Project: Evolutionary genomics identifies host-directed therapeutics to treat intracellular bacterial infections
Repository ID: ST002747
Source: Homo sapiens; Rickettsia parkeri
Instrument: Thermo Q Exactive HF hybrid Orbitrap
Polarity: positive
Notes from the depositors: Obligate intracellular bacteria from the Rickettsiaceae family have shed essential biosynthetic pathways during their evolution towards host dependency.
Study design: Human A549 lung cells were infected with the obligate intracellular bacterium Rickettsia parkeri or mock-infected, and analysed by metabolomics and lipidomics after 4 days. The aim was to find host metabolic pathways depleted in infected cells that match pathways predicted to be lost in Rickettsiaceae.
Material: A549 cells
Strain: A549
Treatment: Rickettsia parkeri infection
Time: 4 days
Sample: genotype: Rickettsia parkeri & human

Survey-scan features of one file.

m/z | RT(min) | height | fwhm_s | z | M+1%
92.0675 | 8.10 | 1.3e6 | 3 | - | -
365.1346 | 8.10 | 1.1e6 | 3 | - | -
205.1182 | 8.10 | 9.4e5 | 3 | - | -
251.0859 | 8.10 | 8.4e5 | 5 | - | -
351.0686 | 8.10 | 7.6e5 | 3 | - | -
134.1002 | 8.10 | 7.4e5 | 3 | - | -
358.1260 | 8.10 | 6.2e5 | 3 | - | -
319.0735 | 8.10 | 6.0e5 | 5 | - | -
359.2036 | 8.10 | 4.8e5 | 3 | - | -
227.1001 | 8.10 | 4.6e5 | 2 | - | -
797.9351 | 8.10 | 3.9e5 | 5 | - | -
316.0547 | 8.10 | 3.9e5 | 5 | - | -
393.2494 | 8.10 | 3.6e5 | 3 | - | -
808.9268 | 8.10 | 3.5e5 | 5 | - | -
717.4055 | 8.10 | 3.5e5 | 4 | - | -
357.2131 | 8.10 | 3.5e5 | 3 | - | -
841.4275 | 8.10 | 3.5e5 | 4 | - | -
458.3086 | 8.10 | 3.3e5 | 3 | - | -
330.1393 | 8.10 | 3.3e5 | 3 | - | -
373.2807 | 8.10 | 3.1e5 | 4 | - | -
314.1709 | 8.10 | 3.0e5 | 13 | - | -
728.3930 | 8.10 | 3.0e5 | 3 | - | -
234.0970 | 8.10 | 2.8e5 | 8 | - | -
306.1423 | 8.10 | 2.7e5 | 5 | - | -
100.1120 | 8.10 | 2.3e5 | 12 | - | -
119.0685 | 8.11 | 5.4e5 | 86 | - | -
77.0390 | 8.11 | 3.6e5 | 3 | - | -
403.1685 | 8.11 | 3.2e5 | 3 | - | -
350.2103 | 8.12 | 3.4e5 | 6 | - | -
492.2606 | 8.12 | 2.6e5 | 6 | 2 | 61
642.3693 | 8.12 | 1.4e6 | 4 | 2 | 55
246.1448 | 8.12 | 1.1e6 | 3 | 1 | 10
209.0896 | 8.12 | 9.8e5 | 5 | - | -
198.0873 | 8.12 | 8.9e5 | 3 | - | -
653.3606 | 8.12 | 8.5e5 | 5 | 2 | 67
389.2393 | 8.12 | 6.8e5 | 3 | 1 | 19
273.0123 | 8.12 | 6.3e5 | 7 | - | -
361.2444 | 8.12 | 4.4e5 | 5 | - | -
112.1121 | 8.12 | 4.1e5 | 31 | - | -
808.4252 | 8.12 | 4.1e5 | 5 | - | -
750.3747 | 8.12 | 3.4e5 | 4 | - | -
556.2544 | 8.12 | 3.3e5 | 3 | - | -
291.1425 | 8.12 | 3.0e5 | 3 | - | -
797.4339 | 8.12 | 2.8e5 | 5 | 1 | 47
623.2380 | 8.12 | 2.6e5 | 3 | - | -
254.1110 | 8.12 | 2.4e5 | 2 | - | -
379.2231 | 8.12 | 2.3e5 | 5 | - | -
142.9481 | 8.13 | 8.6e5 | 13 | - | -
164.9300 | 8.13 | 7.8e5 | 9 | - | -
268.1266 | 8.13 | 4.3e5 | 6 | - | -
664.3516 | 8.14 | 3.5e5 | 4 | - | -
77.0390 | 8.14 | 3.2e5 | 2 | - | -
819.9176 | 8.14 | 2.9e5 | 5 | 2 | 52
74.0965 | 8.15 | 2.1e6 | 7 | - | -
433.7457 | 8.15 | 7.6e5 | 5 | 2 | 50
699.4145 | 8.15 | 2.5e5 | 6 | 1 | 52
327.0798 | 8.16 | 1.5e6 | 3 | 1 | 12
349.0618 | 8.16 | 7.1e5 | 3 | 1 | 17
214.1012 | 8.16 | 5.2e5 | 16 | - | -
371.0438 | 8.16 | 4.1e5 | 3 | 1 | 14
148.0604 | 8.17 | 5.6e5 | 2 | - | -
300.0842 | 8.17 | 2.9e5 | 3 | - | -
214.1053 | 8.17 | 2.8e5 | 7 | - | -
583.3449 | 8.17 | 2.8e5 | 4 | 1 | 31
186.0098 | 8.17 | 2.7e5 | 3 | - | -
292.1760 | 8.17 | 1.1e6 | 3 | 2 | 30
106.0863 | 8.17 | 9.8e5 | 5 | - | -
64.0159 | 8.18 | 1.9e6 | 7 | - | -
185.1003 | 8.18 | 8.2e5 | 4 | 1 | 7
127.1233 | 8.18 | 6.9e5 | 4 | - | -
184.0581 | 8.18 | 5.8e5 | 5 | - | -
419.2433 | 8.18 | 4.1e5 | 6 | 1 | 23
207.0823 | 8.18 | 3.4e5 | 3 | - | -
350.2194 | 8.19 | 7.4e5 | 4 | 1 | 22
260.1718 | 8.19 | 6.2e5 | 4 | 1 | 11
158.9641 | 8.19 | 2.8e5 | 5 | - | -
129.0659 | 8.19 | 1.8e6 | 1 | - | -
200.1758 | 8.19 | 9.9e5 | 4 | 1 | 12
226.9514 | 8.19 | 5.0e5 | 4 | - | -
260.1605 | 8.20 | 8.3e5 | 5 | 1 | 13
100.0759 | 8.21 | 1.4e6 | 3 | - | -
225.1574 | 8.21 | 6.2e5 | 3 | 1 | 13
193.0643 | 8.21 | 2.6e5 | 3 | - | -
74.0601 | 8.22 | 1.2e6 | 1 | - | -
263.0737 | 8.22 | 4.5e5 | 5 | - | -
239.1002 | 8.23 | 2.6e6 | 4 | 1 | 11
359.2653 | 8.23 | 1.4e6 | 4 | 1 | 22
134.0973 | 8.23 | 6.5e5 | 2 | - | -
186.1489 | 8.23 | 6.3e5 | 3 | 1 | 13
515.2189 | 8.23 | 6.2e5 | 5 | 1 | 21
83.0604 | 8.23 | 5.5e5 | 10 | - | -
457.2445 | 8.23 | 5.2e5 | 4 | - | -
189.1234 | 8.23 | 1.4e6 | 3 | 1 | 8
197.0897 | 8.23 | 1.3e6 | 3 | 1 | 8
77.0391 | 8.23 | 4.0e5 | 8 | - | -
206.1022 | 8.23 | 2.9e5 | 4 | - | -
164.0294 | 8.24 | 2.3e6 | 4 | 1 | 5
246.1448 | 8.24 | 9.0e5 | 3 | 1 | 11
305.0696 | 8.24 | 5.8e5 | 3 | - | -
268.1267 | 8.24 | 4.6e5 | 3 | - | -
298.0038 | 8.24 | 3.2e5 | 4 | - | -
283.9882 | 8.24 | 2.8e5 | 4 | - | -
318.1660 | 8.25 | 7.6e5 | 3 | 1 | 11
142.0475 | 8.25 | 7.2e5 | 3 | - | -
389.2144 | 8.25 | 7.0e5 | 3 | 1 | 15
579.2960 | 8.25 | 5.9e5 | 4 | 1 | 35
340.1481 | 8.25 | 4.5e5 | 3 | - | -
84.0444 | 8.25 | 4.3e5 | 5 | - | -
292.1267 | 8.25 | 4.0e5 | 4 | - | -
329.2183 | 8.25 | 3.6e5 | 4 | - | -
603.8100 | 8.25 | 2.7e5 | 3 | 2 | 47
290.1822 | 8.25 | 2.6e5 | 4 | - | -
192.1381 | 8.25 | 2.4e5 | 30 | - | -
406.1319 | 8.26 | 2.2e6 | 3 | 1 | 14
269.1608 | 8.26 | 1.8e6 | 4 | 1 | 12
205.1183 | 8.26 | 6.8e5 | 3 | - | -
332.1216 | 8.26 | 6.1e5 | 3 | - | -
373.2808 | 8.26 | 5.4e5 | 3 | 1 | 26
382.2449 | 8.26 | 4.5e5 | 3 | 1 | 23
555.3613 | 8.26 | 3.4e5 | 5 | 1 | 37
351.0689 | 8.26 | 2.8e5 | 3 | - | -
564.3246 | 8.26 | 2.4e5 | 2 | 2 | 48
310.1396 | 8.26 | 2.2e6 | 3 | 1 | 13
156.9637 | 8.26 | 8.5e5 | 10 | - | -
132.1019 | 8.26 | 7.0e5 | 61 | - | -
314.1378 | 8.26 | 3.7e5 | 2 | - | -
70.0652 | 8.26 | 3.4e5 | 4 | - | -
384.1500 | 8.26 | 2.8e5 | 4 | - | -
313.0642 | 8.26 | 2.4e5 | 2 | - | -
100.0757 | 8.27 | 1.8e6 | 6 | - | -
195.0797 | 8.27 | 1.1e6 | 3 | 1 | 7
114.0914 | 8.27 | 8.6e5 | 22 | - | -
279.6860 | 8.27 | 7.2e5 | 4 | - | -
330.1395 | 8.27 | 6.0e5 | 4 | 1 | 12
262.1284 | 8.27 | 5.3e5 | 4 | 1 | 12
291.0823 | 8.27 | 3.3e5 | 3 | - | -
291.0947 | 8.27 | 2.8e5 | 4 | - | -
196.1802 | 8.27 | 2.3e5 | 15 | - | -
89.1073 | 8.28 | 2.9e5 | 4 | - | -
278.1168 | 8.29 | 1.3e6 | 2 | 1 | 9
244.1291 | 8.29 | 5.7e5 | 4 | - | -
269.1118 | 8.30 | 9.8e5 | 5 | 1 | 15
316.2342 | 8.30 | 8.1e5 | 3 | 1 | 15
590.2908 | 8.30 | 7.2e5 | 3 | 1 | 28
156.0929 | 8.30 | 5.8e5 | 3 | - | -
330.1657 | 8.30 | 3.9e5 | 3 | - | -
391.2368 | 8.30 | 3.2e5 | 3 | - | -
112.0869 | 8.31 | 3.4e5 | 5 | - | -
430.3023 | 8.32 | 1.1e6 | 4 | 1 | 25
345.1880 | 8.32 | 4.7e5 | 3 | - | -
657.2348 | 8.32 | 3.6e5 | 4 | - | -
343.1976 | 8.32 | 3.0e5 | 5 | 1 | 22
64.0159 | 8.33 | 1.1e6 | 4 | - | -
342.1659 | 8.33 | 5.7e5 | 8 | - | -
400.2190 | 8.33 | 5.0e5 | 3 | 1 | 19
198.1765 | 8.33 | 2.9e5 | 40 | - | -
223.0748 | 8.33 | 2.5e5 | 3 | - | -
244.0943 | 8.33 | 2.3e5 | 2 | 1 | 24
311.1236 | 8.33 | 1.2e6 | 4 | - | -
157.1699 | 8.33 | 3.6e5 | 4 | - | -
255.0949 | 8.33 | 3.0e5 | 3 | - | -
162.0219 | 8.34 | 1.2e6 | 4 | 1 | 7
183.0740 | 8.34 | 8.3e5 | 4 | 1 | 7
609.3542 | 8.34 | 6.8e5 | 4 | - | -
401.2869 | 8.34 | 3.5e5 | 5 | 1 | 18
371.1925 | 8.34 | 3.1e5 | 4 | 1 | 19
74.0965 | 8.35 | 2.1e6 | 11 | - | -
297.1080 | 8.35 | 4.7e5 | 3 | - | -
608.3514 | 8.36 | 2.6e6 | 5 | 2 | 72
204.0438 | 8.36 | 2.1e6 | 3 | 1 | 7
300.1917 | 8.36 | 9.1e5 | 3 | 1 | 14
232.1654 | 8.36 | 7.5e5 | 5 | - | -
373.2555 | 8.36 | 4.9e5 | 4 | - | -
129.1022 | 8.36 | 3.3e5 | 4 | - | -
401.2027 | 8.36 | 3.0e5 | 5 | - | -
265.1216 | 8.37 | 1.3e6 | 3 | 1 | 15
84.0808 | 8.37 | 1.0e6 | 4 | 1 | 7
601.3343 | 8.37 | 6.1e5 | 7 | 1 | 38
362.1380 | 8.37 | 6.1e5 | 3 | 1 | 13
201.0304 | 8.37 | 5.7e5 | 3 | - | -
368.2292 | 8.37 | 4.5e5 | 3 | 1 | 18
227.1002 | 8.37 | 3.9e5 | 3 | - | -
333.1055 | 8.37 | 3.7e5 | 5 | - | -
328.1155 | 8.37 | 3.7e5 | 4 | 1 | 16
180.0866 | 8.37 | 3.4e5 | 6 | - | -
326.1821 | 8.37 | 3.1e5 | 3 | - | -
274.1510 | 8.37 | 2.7e5 | 3 | - | -
639.3282 | 8.37 | 1.2e6 | 3 | 1 | 33
120.0032 | 8.37 | 6.9e5 | 5 | - | -
863.9597 | 8.37 | 3.5e5 | 4 | 2 | 106
304.1503 | 8.37 | 2.3e5 | 6 | - | -
303.1662 | 8.37 | 2.3e5 | 3 | - | -
361.2081 | 8.38 | 2.6e6 | 3 | 1 | 17
64.0159 | 8.38 | 1.3e6 | 10 | - | -
383.1901 | 8.38 | 4.2e5 | 3 | 1 | 20
456.3180 | 8.39 | 1.5e6 | 3 | 1 | 24
393.2495 | 8.39 | 6.1e5 | 4 | 1 | 17
648.3495 | 8.39 | 3.2e5 | 3 | 1 | 36
427.2656 | 8.39 | 2.4e5 | 3 | - | -
269.1123 | 8.39 | 5.0e5 | 3 | - | -
459.1822 | 8.40 | 6.2e5 | 3 | 1 | 18
257.1733 | 8.40 | 6.1e5 | 4 | 2 | 33
95.0491 | 8.40 | 5.7e5 | 34 | - | -
214.1013 | 8.40 | 4.7e5 | 8 | - | -
216.0946 | 8.40 | 4.4e5 | 38 | - | -
422.1056 | 8.41 | 2.4e6 | 5 | 1 | 18
401.2143 | 8.41 | 8.8e5 | 4 | 1 | 14
101.5312 | 8.41 | 7.5e5 | 4 | - | -
302.1361 | 8.41 | 5.0e5 | 3 | - | -
101.5333 | 8.41 | 4.8e5 | 4 | - | -
258.1100 | 8.41 | 4.4e5 | 4 | - | -
204.0865 | 8.42 | 1.2e6 | 3 | 1 | 9
138.0550 | 8.42 | 6.8e5 | 3 | - | -
214.0799 | 8.42 | 6.2e5 | 23 | - | -
789.2743 | 8.42 | 2.3e6 | 3 | 1 | 31
222.0971 | 8.42 | 1.7e6 | 3 | 1 | 8
366.1393 | 8.42 | 7.3e5 | 4 | - | -
186.0759 | 8.42 | 4.7e5 | 3 | - | -
629.2870 | 8.42 | 3.6e5 | 3 | 1 | 25
526.0906 | 8.42 | 2.4e5 | 5 | - | -
268.1266 | 8.43 | 1.3e6 | 3 | 1 | 13
757.7049 | 8.43 | 7.1e5 | 3 | 3 | 134
651.2692 | 8.43 | 3.1e5 | 3 | 1 | 31
262.1761 | 8.43 | 3.0e5 | 5 | - | -
214.1469 | 8.44 | 2.5e5 | 13 | - | -
162.0760 | 8.44 | 9.7e5 | 5 | 1 | 8
95.0491 | 8.44 | 5.0e5 | 3 | - | -
387.2713 | 8.44 | 4.3e5 | 3 | 1 | 20
360.1497 | 8.44 | 3.9e5 | 3 | - | -
241.6579 | 8.44 | 3.0e5 | 7 | 2 | 35
144.0655 | 8.44 | 2.5e5 | 5 | - | -
314.0844 | 8.44 | 2.5e5 | 3 | - | -
264.1012 | 8.44 | 2.3e5 | 3 | - | -
365.1052 | 8.45 | 6.8e5 | 3 | 1 | 18
340.1977 | 8.45 | 2.8e5 | 4 | - | -
198.0429 | 8.45 | 2.4e5 | 3 | - | -
60.0446 | 8.45 | 2.4e5 | 33 | - | -
339.1639 | 8.45 | 2.3e5 | 3 | - | -
317.1818 | 8.46 | 2.3e6 | 3 | 1 | 16
332.1215 | 8.46 | 7.6e5 | 3 | 1 | 21
214.0703 | 8.46 | 2.5e5 | 8 | - | -
74.0966 | 8.47 | 1.8e6 | 2 | - | -
310.1395 | 8.47 | 1.6e6 | 3 | 1 | 17
90.0550 | 8.47 | 8.9e5 | 42 | - | -
252.1439 | 8.47 | 5.0e5 | 4 | - | -
284.1842 | 8.47 | 3.6e5 | 5 | - | -
416.2864 | 8.47 | 4.1e5 | 5 | - | -
265.0895 | 8.47 | 3.8e5 | 3 | - | -
191.1026 | 8.48 | 2.2e6 | 3 | 1 | 8
214.0773 | 8.48 | 6.3e5 | 30 | - | -
95.0491 | 8.48 | 5.7e5 | 20 | - | -
267.0950 | 8.48 | 5.0e5 | 4 | - | -
164.9299 | 8.48 | 3.8e5 | 5 | - | -
577.0023 | 8.48 | 2.4e5 | 3 | 3 | 101
214.1012 | 8.49 | 6.5e5 | 9 | - | -
213.0844 | 8.49 | 6.1e5 | 4 | - | -
214.1052 | 8.49 | 2.8e5 | 7 | - | -
118.0862 | 8.49 | 1.7e6 | 6 | - | -
274.1395 | 8.49 | 6.3e5 | 3 | 1 | 14
141.9586 | 8.49 | 2.3e5 | 20 | - | -
341.1817 | 8.50 | 5.7e5 | 7 | - | -
287.2440 | 8.50 | 4.6e5 | 4 | 1 | 18
474.2669 | 8.51 | 6.2e5 | 4 | 1 | 30
418.2090 | 8.51 | 4.9e5 | 3 | - | -
175.1021 | 8.51 | 3.3e5 | 1 | - | -
375.2387 | 8.51 | 9.8e5 | 3 | 1 | 23
373.2079 | 8.51 | 8.3e5 | 3 | 1 | 16
93.0738 | 8.52 | 2.5e6 | 25 | - | -
287.1170 | 8.52 | 2.0e6 | 4 | - | -
632.3129 | 8.52 | 5.4e5 | 5 | 2 | 87
170.0785 | 8.52 | 4.1e5 | 3 | - | -
168.0655 | 8.52 | 3.1e5 | 4 | - | -
361.1311 | 8.52 | 2.4e5 | 3 | - | -
214.1472 | 8.52 | 2.2e5 | 15 | - | -
195.0791 | 8.53 | 2.1e6 | 3 | - | -
169.0720 | 8.53 | 1.5e6 | 3 | - | -
346.1935 | 8.53 | 1.3e6 | 3 | - | -
212.0592 | 8.53 | 1.2e6 | 3 | - | -
218.0672 | 8.53 | 1.2e6 | 3 | - | -
175.1026 | 8.53 | 1.2e6 | 2 | - | -
156.0705 | 8.53 | 1.1e6 | 3 | - | -
188.0350 | 8.53 | 9.9e5 | 3 | - | -
244.1290 | 8.53 | 9.6e5 | 6 | - | -
368.1754 | 8.53 | 7.8e5 | 2 | - | -
175.0930 | 8.53 | 7.7e5 | 6 | - | -
339.1492 | 8.53 | 6.6e5 | 3 | - | -
557.2459 | 8.53 | 5.6e5 | 3 | 1 | 37
81.0640 | 8.53 | 4.7e5 | 3 | - | -
229.1182 | 8.53 | 4.4e5 | 8 | - | -
172.0907 | 8.53 | 3.9e5 | 3 | - | -
579.2277 | 8.53 | 3.6e5 | 3 | 1 | 41
191.0538 | 8.53 | 3.2e5 | 3 | - | -
106.0801 | 8.53 | 2.5e5 | 3 | - | -
75.0301 | 8.53 | 2.5e5 | 3 | - | -
149.0266 | 8.53 | 2.2e5 | 3 | - | -
304.1613 | 8.54 | 1.0e6 | 2 | - | -
107.0863 | 8.54 | 9.7e5 | 4 | - | -
391.1633 | 8.54 | 6.2e5 | 3 | - | -
342.1665 | 8.54 | 3.0e5 | 4 | - | -
489.1398 | 8.54 | 2.7e5 | 2 | - | -
286.1508 | 8.54 | 8.4e5 | 3 | - | -
390.2110 | 8.54 | 2.2e5 | 2 | - | -
320.1724 | 8.55 | 1.7e6 | 2 | - | -
156.1495 | 8.55 | 9.4e5 | 4 | - | -
342.1548 | 8.55 | 7.6e5 | 4 | - | -
345.2493 | 8.55 | 6.3e5 | 4 | - | -
267.1086 | 8.55 | 5.3e5 | 3 | - | -
359.2650 | 8.55 | 4.8e5 | 4 | - | -
193.1315 | 8.55 | 4.1e5 | 4 | - | -
225.0844 | 8.55 | 3.8e5 | 5 | - | -
838.1291 | 8.55 | 3.7e5 | 2 | 3 | 78
288.1205 | 8.55 | 2.5e5 | 4 | - | -
633.3149 | 8.55 | 2.4e5 | 6 | - | -
325.2037 | 8.56 | 2.4e6 | 3 | 1 | 11
347.1858 | 8.56 | 7.9e5 | 2 | - | -
324.1976 | 8.56 | 4.2e5 | 2 | - | -
196.0718 | 8.56 | 3.9e5 | 3 | - | -
214.0739 | 8.56 | 2.7e5 | 4 | - | -
231.0976 | 8.57 | 2.4e6 | 3 | - | -
298.1770 | 8.57 | 1.2e6 | 3 | - | -
173.0835 | 8.57 | 8.4e5 | 3 | - | -
101.0709 | 8.57 | 8.4e5 | 3 | - | -
320.1589 | 8.57 | 5.9e5 | 3 | - | -
385.2555 | 8.57 | 4.9e5 | 7 | - | -
334.1902 | 8.57 | 4.3e5 | 2 | - | -
171.0763 | 8.57 | 4.0e5 | 3 | - | -
315.2026 | 8.57 | 3.3e5 | 3 | - | -
86.0569 | 8.57 | 3.0e5 | 2 | - | -
105.0961 | 8.57 | 2.3e5 | 2 | - | -
106.1023 | 8.58 | 1.7e6 | 3 | - | -
232.1289 | 8.58 | 1.4e6 | 3 | - | -
530.2190 | 8.58 | 7.0e5 | 3 | - | -
325.1902 | 8.58 | 7.0e5 | 3 | - | -
148.0736 | 8.58 | 6.3e5 | 3 | - | -
150.0952 | 8.58 | 5.9e5 | 3 | - | -
133.0686 | 8.58 | 5.9e5 | 3 | - | -
190.0636 | 8.58 | 3.5e5 | 2 | - | -
302.2017 | 8.58 | 2.5e5 | 2 | - | -
87.0632 | 8.58 | 2.4e6 | 3 | - | -
535.2503 | 8.58 | 1.7e6 | 3 | - | -
303.2079 | 8.58 | 1.4e6 | 3 | - | -
248.1128 | 8.58 | 1.3e6 | 3 | - | -
146.1651 | 8.58 | 6.0e5 | 7 | - | -
327.1663 | 8.58 | 4.2e5 | 7 | - | -
202.1224 | 8.58 | 2.2e5 | 3 | - | -
303.1448 | 8.59 | 1.4e6 | 4 | - | -
247.0579 | 8.59 | 8.9e5 | 2 | - | -
366.1390 | 8.59 | 7.2e5 | 3 | - | -
198.1236 | 8.59 | 6.4e5 | 4 | - | -
157.0632 | 8.59 | 2.9e5 | 2 | - | -
296.0658 | 8.60 | 1.4e6 | 3 | - | -
663.2341 | 8.60 | 1.0e6 | 2 | - | -
431.1924 | 8.60 | 6.4e5 | 2 | - | -
385.1532 | 8.60 | 4.7e5 | 3 | - | -
389.1792 | 8.60 | 3.4e5 | 3 | - | -
291.1180 | 8.60 | 3.3e5 | 2 | - | -
70.0228 | 8.60 | 3.2e5 | 2 | - | -
166.0632 | 8.60 | 3.2e5 | 2 | - | -
70.0218 | 8.60 | 3.1e5 | 2 | - | -
125.0001 | 8.60 | 1.6e6 | 4 | - | -
460.2053 | 8.60 | 9.7e5 | 2 | - | -
64.7772 | 8.60 | 8.8e5 | 5 | - | -
259.2788 | 8.60 | 7.7e5 | 3 | - | -
256.9487 | 8.60 | 7.6e5 | 3 | - | -
64.7783 | 8.60 | 6.3e5 | 4 | - | -
284.1063 | 8.60 | 5.1e5 | 3 | - | -
210.5794 | 8.60 | 4.3e5 | 4 | - | -
681.9027 | 8.60 | 3.8e5 | 3 | - | -
71.0734 | 8.60 | 3.5e5 | 3 | - | -
316.1626 | 8.60 | 3.4e5 | 2 | - | -
190.1185 | 8.62 | 6.5e5 | 4 | - | -
77.0389 | 8.62 | 3.3e5 | 5 | - | -
258.1352 | 8.63 | 1.4e6 | 5 | - | -
344.0910 | 8.63 | 8.4e5 | 3 | - | -
171.0763 | 8.63 | 3.2e5 | 3 | - | -
151.0965 | 8.63 | 2.6e5 | 6 | - | -
152.0952 | 8.63 | 2.4e5 | 3 | - | -
601.1612 | 8.64 | 2.2e6 | 3 | 1 | 27
258.1888 | 8.64 | 1.6e6 | 5 | - | -
468.1459 | 8.64 | 1.2e6 | 3 | - | -
80.5178 | 8.64 | 9.3e5 | 3 | - | -
194.0447 | 8.64 | 8.3e5 | 2 | - | -
258.0613 | 8.64 | 7.6e5 | 4 | - | -
339.1033 | 8.64 | 7.2e5 | 3 | - | -
80.5192 | 8.64 | 5.8e5 | 3 | - | -
345.0622 | 8.64 | 5.8e5 | 6 | - | -
83.0604 | 8.64 | 5.2e5 | 46 | - | -
86.0964 | 8.64 | 4.6e5 | 8 | - | -
152.1177 | 8.64 | 3.9e5 | 2 | - | -
524.1719 | 8.64 | 3.5e5 | 3 | - | -
251.1850 | 8.64 | 3.3e5 | 3 | - | -
229.1183 | 8.64 | 3.3e5 | 5 | - | -
347.1925 | 8.64 | 2.8e5 | 4 | - | -
314.1470 | 8.64 | 2.4e5 | 3 | - | -
304.0659 | 8.64 | 2.5e6 | 3 | 1 | 16
660.1727 | 8.64 | 2.2e6 | 3 | 1 | 21
276.0710 | 8.64 | 9.2e5 | 3 | - | -
405.2089 | 8.64 | 8.4e5 | 4 | - | -
286.0555 | 8.64 | 7.3e5 | 3 | - | -
566.1818 | 8.64 | 4.7e5 | 4 | - | -
